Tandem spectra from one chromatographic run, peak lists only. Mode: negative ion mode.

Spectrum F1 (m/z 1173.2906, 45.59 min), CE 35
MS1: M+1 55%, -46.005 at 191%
563.7070 20
719.1357 7
942.0033 30
950.6150 3
994.8557 11
1114.6205 8
1153.2991 100
1154.2188 5

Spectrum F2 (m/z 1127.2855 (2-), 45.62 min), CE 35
431.3469 6
563.2147 100
831.9146 3
1069.2939 5

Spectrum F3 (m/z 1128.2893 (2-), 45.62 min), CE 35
431.1819 1
563.1989 100

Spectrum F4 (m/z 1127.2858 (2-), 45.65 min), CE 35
536.9098 1
563.1892 100
563.8656 1
642.3433 7
947.4480 4
1040.2928 2

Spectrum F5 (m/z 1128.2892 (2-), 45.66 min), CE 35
431.2011 2
563.2257 100

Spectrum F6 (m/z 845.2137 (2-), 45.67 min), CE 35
337.2933 4
404.2853 2
473.3745 2
477.2247 2
563.3124 100
651.4199 4
665.3626 3
683.0247 4
785.2573 2
800.6656 3
827.3560 5
1126.3474 12
1126.9740 56
1544.0072 3

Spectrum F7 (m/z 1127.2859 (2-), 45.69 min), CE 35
563.3004 100
1007.3818 1

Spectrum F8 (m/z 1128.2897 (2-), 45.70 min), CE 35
431.2995 1
563.2916 100
564.3247 1

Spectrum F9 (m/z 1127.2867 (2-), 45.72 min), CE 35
430.9291 4
563.3121 100
832.3217 3

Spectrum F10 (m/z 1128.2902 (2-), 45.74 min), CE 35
431.3123 1
563.2199 100
564.0452 1

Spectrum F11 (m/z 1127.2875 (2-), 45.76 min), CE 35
563.2738 100
737.3978 17
833.4121 22
1032.4709 6
1065.8845 14

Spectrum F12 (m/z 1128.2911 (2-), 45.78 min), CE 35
431.1686 1
563.1901 100
564.2826 1

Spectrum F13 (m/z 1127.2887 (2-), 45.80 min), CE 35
563.1714 100
875.0720 6
905.1598 7
965.2067 13
1067.6154 3

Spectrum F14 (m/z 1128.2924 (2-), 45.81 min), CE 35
431.2310 2
563.2063 100
564.1597 2

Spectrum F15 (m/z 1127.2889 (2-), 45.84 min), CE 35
431.3500 6
561.1887 2
563.2452 100
831.0679 3
833.1515 7
965.3729 8
1092.6852 7

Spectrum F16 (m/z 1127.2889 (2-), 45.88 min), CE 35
375.1004 4
444.1440 9
563.2589 100
575.3218 3
609.3735 18
615.8447 15
832.2358 11
857.2747 11
991.5015 5
1047.1083 5
1109.2200 12

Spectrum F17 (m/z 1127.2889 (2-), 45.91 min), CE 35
312.0315 6
366.0771 20
495.2717 6
562.8828 23
563.4878 100
633.5035 6
681.3773 9
833.1740 6
854.3601 7
1025.6533 16
1063.2856 5
1082.1671 28
1085.8124 4
1108.5071 6

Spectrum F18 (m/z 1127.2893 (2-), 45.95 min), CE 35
563.3457 100
576.4032 11
832.7302 11
969.6549 10
1040.5491 9
1079.1892 26
1109.4589 5

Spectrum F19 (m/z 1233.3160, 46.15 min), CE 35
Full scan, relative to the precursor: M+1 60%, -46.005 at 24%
913.2726 12
925.6097 46
933.5659 24
1018.3091 32
1071.3796 30
1093.8760 99
1214.9526 100

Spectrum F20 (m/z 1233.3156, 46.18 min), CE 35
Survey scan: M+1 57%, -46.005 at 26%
433.2301 40
656.8478 31
780.1508 6
1057.7645 26
1070.2490 3
1192.5558 100
1213.1472 96

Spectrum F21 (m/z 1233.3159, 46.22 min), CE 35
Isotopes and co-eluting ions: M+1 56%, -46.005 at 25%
481.1880 18
643.3345 100
646.3872 57
661.2712 22
676.5488 29
700.7476 15
1036.3665 69
1129.5369 18
1189.5431 77
1202.1300 38
1212.1707 63
1213.1797 67

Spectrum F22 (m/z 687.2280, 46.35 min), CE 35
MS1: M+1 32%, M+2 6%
296.1733 1
311.0754 100
327.1412 3
489.2714 1
507.1968 73
525.3119 2
669.1970 1

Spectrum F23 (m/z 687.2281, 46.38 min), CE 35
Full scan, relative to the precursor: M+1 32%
296.1544 1
311.1157 100
327.1725 1
375.1545 1
489.2516 1
507.2493 79

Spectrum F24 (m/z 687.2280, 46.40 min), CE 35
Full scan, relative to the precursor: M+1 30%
296.1652 2
311.0984 100
327.1885 3
507.2488 73
525.3301 1

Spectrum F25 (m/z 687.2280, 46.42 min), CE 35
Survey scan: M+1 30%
296.2259 2
311.1046 100
312.1431 26
327.2108 2
328.2957 1
489.2815 1
507.2247 62
508.2542 32
525.3026 1

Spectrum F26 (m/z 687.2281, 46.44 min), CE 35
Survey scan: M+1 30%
296.1727 2
311.1162 100
312.1311 25
327.1997 2
489.3376 2
507.2252 61
508.3071 28
525.1043 2

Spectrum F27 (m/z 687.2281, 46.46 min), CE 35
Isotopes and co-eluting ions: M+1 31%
296.1628 1
311.0850 100
327.2047 4
489.3444 1
507.2944 79
525.2311 2

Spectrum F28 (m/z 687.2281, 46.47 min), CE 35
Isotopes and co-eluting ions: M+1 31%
296.2059 3
311.0818 100
312.1080 38
327.2651 3
328.2461 2
489.4164 2
507.2400 62
508.2410 43
525.2360 1
526.3025 1

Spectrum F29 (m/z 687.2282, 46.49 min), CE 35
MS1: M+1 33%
296.2148 2
311.1151 100
327.1608 2
489.3267 1
507.1767 67

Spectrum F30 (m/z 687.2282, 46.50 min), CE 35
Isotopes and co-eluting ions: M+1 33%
296.1362 2
311.0720 100
312.1350 39
327.2185 3
328.1873 2
490.1565 1
507.2167 51
508.3087 44
525.2199 1
526.3467 1

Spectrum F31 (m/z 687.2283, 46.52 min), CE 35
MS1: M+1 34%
296.0308 1
311.1027 100
327.1481 3
489.3663 1
507.2135 71
525.2650 2

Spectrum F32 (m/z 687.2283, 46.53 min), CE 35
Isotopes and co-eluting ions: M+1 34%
296.1391 1
311.1410 100
312.1634 30
327.1226 3
328.2345 1
489.2834 2
507.2242 49
508.2044 44
525.2021 2

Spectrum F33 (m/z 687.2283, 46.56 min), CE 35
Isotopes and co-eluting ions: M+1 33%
296.2128 1
311.1304 100
312.1459 18
327.1768 2
489.2378 2
507.2231 57
508.2847 23
525.1832 1
526.1696 1

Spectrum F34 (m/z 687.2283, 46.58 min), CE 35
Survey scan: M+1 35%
296.1261 2
311.1047 100
327.1423 2
489.3821 1
507.2974 73
525.3194 1

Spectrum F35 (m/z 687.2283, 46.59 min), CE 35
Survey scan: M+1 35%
296.1591 2
311.1334 100
312.1418 19
327.2801 2
489.3159 1
507.2420 53
508.2435 24
525.2444 1

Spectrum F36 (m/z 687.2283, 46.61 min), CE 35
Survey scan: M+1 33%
296.1729 2
311.1207 100
327.2714 4
489.2023 3
507.1914 67
525.3477 2

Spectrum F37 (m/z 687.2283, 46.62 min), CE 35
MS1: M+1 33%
296.0549 2
311.1231 100
312.1367 19
327.2146 2
489.2643 1
507.2130 53
508.2592 20
525.1644 2

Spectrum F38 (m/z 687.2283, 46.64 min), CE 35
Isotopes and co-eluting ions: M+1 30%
311.0943 100
327.1299 5
489.2765 3
507.2124 66
525.2466 2

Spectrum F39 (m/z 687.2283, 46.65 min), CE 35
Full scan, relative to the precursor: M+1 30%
296.0881 2
311.1233 100
312.1229 22
327.2144 2
489.2386 2
490.3360 1
507.2330 58
508.2238 30
525.1411 1

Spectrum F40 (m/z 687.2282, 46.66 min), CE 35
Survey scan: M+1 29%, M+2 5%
296.2046 1
311.0903 100
327.2242 2
489.3914 1
507.3015 66
525.2116 4
657.3958 1

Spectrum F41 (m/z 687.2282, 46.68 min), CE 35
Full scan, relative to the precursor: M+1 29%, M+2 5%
296.2500 2
311.1202 100
312.1392 18
327.2051 2
489.2014 2
507.2263 56
508.3100 20
525.3163 3
657.2610 1

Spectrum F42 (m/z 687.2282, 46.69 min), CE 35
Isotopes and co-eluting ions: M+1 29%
296.2629 2
311.0743 100
327.0927 2
489.3474 2
507.2184 69
525.4050 3
657.3036 2

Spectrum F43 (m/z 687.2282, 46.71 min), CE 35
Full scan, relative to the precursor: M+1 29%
296.1706 2
311.1044 100
312.1133 16
327.1911 2
463.1494 1
489.1547 2
507.2045 53
508.1915 18
525.2421 3
526.2057 1
657.1945 4
658.2527 1

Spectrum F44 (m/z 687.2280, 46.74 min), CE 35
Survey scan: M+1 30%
296.1230 1
311.1026 100
312.1827 29
327.2665 2
331.2336 2
463.2456 2
464.1975 1
490.1732 1
507.2360 41
508.2874 28
525.2581 4
526.3709 3
657.3522 6
658.3621 4

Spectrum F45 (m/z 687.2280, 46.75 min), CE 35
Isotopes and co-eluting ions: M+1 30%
296.0064 2
311.0766 100
327.1952 2
331.0650 2
463.1340 4
489.2585 1
507.2168 61
525.2884 6
657.2174 13

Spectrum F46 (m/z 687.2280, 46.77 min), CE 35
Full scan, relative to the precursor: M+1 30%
296.1107 2
311.1254 100
312.1987 18
327.2435 2
331.2550 2
463.2090 4
464.3162 1
489.2109 1
507.2190 42
508.3325 19
525.2127 6
526.2798 2
657.2203 12
658.2803 9

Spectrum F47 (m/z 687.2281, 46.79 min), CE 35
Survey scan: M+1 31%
296.0706 1
297.2181 1
311.0986 100
327.1612 2
331.2225 3
463.2330 6
489.2104 2
507.2010 46
525.2058 9
657.2369 21
669.1541 1

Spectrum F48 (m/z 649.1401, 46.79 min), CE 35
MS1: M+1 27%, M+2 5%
605.2220 100

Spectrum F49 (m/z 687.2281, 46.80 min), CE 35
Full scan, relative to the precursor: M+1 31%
296.1004 2
311.1157 100
312.1221 19
327.1635 1
331.2795 3
463.2266 7
464.2597 2
489.1924 2
507.2253 38
508.2062 13
525.3052 5
526.3264 2
657.2928 25
658.2783 10

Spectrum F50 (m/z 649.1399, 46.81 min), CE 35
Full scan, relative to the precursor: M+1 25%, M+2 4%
605.1769 100

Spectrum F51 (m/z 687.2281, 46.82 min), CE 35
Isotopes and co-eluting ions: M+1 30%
296.1245 1
297.1699 1
311.0794 100
327.0690 1
331.0902 5
463.2125 9
489.2399 2
507.2537 42
525.2851 5
657.2374 30
669.2216 1

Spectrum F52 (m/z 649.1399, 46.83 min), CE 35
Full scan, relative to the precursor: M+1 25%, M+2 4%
606.1887 100

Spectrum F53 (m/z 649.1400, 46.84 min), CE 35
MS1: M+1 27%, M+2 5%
605.1993 100

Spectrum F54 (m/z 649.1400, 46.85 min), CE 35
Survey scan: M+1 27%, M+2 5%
605.2573 10
606.2123 100

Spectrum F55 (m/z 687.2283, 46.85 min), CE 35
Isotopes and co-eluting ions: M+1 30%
283.1244 1
296.0075 1
297.1880 1
311.0694 100
315.1727 1
327.1240 1
331.1272 7
463.2252 13
489.1930 1
507.2946 34
525.2268 4
657.2783 39
669.3506 1

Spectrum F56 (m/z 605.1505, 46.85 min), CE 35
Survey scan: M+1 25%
269.1003 2
545.2266 100
563.2348 37

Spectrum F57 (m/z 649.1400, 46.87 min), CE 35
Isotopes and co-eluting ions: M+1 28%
605.1788 100

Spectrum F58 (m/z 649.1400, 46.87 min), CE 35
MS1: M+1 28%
605.3369 10
606.2172 100

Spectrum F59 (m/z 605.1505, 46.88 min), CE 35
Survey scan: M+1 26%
269.0640 2
545.2149 100
563.2335 35

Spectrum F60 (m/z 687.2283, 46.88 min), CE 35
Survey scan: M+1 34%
283.1699 2
296.2146 1
297.1254 1
311.1102 100
331.2454 7
463.2721 14
507.1954 29
525.2178 4
643.4404 2
657.2506 49

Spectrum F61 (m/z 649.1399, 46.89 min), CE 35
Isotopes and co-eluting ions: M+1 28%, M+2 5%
605.2276 100

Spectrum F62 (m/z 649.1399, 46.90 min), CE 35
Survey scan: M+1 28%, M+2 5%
605.4697 11
606.2034 100

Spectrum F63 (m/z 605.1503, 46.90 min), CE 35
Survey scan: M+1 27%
269.1386 2
545.2263 100
563.2638 31

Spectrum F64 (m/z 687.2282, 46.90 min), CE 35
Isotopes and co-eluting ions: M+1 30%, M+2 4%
296.0741 1
297.2292 2
311.1190 100
331.2659 8
463.2606 14
489.3280 1
507.2177 23
525.2818 2
657.2773 48

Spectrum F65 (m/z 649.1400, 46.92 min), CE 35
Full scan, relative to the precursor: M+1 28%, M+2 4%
605.1966 100

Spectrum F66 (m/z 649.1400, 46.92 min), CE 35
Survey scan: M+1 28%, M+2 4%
605.8015 50
606.4057 100

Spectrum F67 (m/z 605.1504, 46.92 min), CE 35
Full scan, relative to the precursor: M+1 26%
269.0513 2
545.2146 100
563.2205 36

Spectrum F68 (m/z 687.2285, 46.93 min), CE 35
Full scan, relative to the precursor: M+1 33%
283.0962 1
296.0697 1
297.2175 2
311.0847 100
315.2748 1
327.2222 1
331.1550 7
357.3796 1
463.2588 14
489.1635 1
507.1929 21
525.3522 3
657.2675 45

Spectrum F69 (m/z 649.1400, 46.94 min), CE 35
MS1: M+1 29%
605.1995 100

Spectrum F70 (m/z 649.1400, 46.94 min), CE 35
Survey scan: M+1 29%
605.4491 16
606.2274 100

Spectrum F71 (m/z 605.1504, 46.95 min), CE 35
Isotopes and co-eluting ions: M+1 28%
269.1406 2
545.2228 100
563.2339 30

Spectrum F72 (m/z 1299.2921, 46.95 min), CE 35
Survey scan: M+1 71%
1193.5679 100

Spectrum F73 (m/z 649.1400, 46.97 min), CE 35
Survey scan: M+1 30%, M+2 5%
605.1940 100

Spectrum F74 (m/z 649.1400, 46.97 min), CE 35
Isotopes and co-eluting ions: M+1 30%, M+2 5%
605.2879 12
606.3077 100

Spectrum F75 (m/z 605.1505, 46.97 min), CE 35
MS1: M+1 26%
269.0418 2
545.2045 100
563.2766 32

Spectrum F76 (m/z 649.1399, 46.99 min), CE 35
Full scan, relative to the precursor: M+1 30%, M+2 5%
605.2047 100

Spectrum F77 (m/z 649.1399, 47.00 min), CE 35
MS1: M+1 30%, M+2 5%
605.5563 13
606.2121 100

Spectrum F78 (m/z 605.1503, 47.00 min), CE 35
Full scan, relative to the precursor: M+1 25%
269.0244 2
545.2429 100
563.2787 34

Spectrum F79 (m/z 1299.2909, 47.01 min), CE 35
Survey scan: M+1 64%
759.8990 65
1123.6160 100

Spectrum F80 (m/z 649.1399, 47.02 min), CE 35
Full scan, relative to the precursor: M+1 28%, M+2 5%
605.2104 100

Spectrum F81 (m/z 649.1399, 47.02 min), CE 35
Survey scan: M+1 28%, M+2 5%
606.1089 100

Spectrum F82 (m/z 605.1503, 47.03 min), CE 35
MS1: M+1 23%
269.0984 2
545.2322 100
563.2255 36

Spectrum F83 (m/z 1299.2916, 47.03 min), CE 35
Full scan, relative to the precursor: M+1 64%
1137.5496 100

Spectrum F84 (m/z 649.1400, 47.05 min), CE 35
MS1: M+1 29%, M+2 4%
605.1851 100

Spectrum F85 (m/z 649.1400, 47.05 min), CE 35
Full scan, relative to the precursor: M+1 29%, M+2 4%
605.5609 16
606.1973 100

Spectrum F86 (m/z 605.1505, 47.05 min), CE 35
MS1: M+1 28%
269.1483 2
545.1807 100
563.2211 32

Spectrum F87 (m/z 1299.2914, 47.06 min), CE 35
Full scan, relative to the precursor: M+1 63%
938.2184 100
1281.3853 59

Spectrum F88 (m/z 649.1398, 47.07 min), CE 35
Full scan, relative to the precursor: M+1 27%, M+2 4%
605.2024 100

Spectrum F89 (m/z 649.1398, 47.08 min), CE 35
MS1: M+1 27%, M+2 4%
605.5283 16
606.3411 100

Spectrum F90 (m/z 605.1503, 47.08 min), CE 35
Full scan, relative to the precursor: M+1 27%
269.0385 2
545.2150 100
563.2471 32

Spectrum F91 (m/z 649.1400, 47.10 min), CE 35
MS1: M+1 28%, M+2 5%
605.2155 100

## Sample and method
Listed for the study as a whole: Petroselinum crispum, blank sample
Instrument: LTQ-FT (Thermo Fisher Scientific)
Run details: tissue: root; cultivar: Paramount; organism: Petroselinum crispum; treatment: cultivation shelf grown
Project: LC-MS analysis of parsley
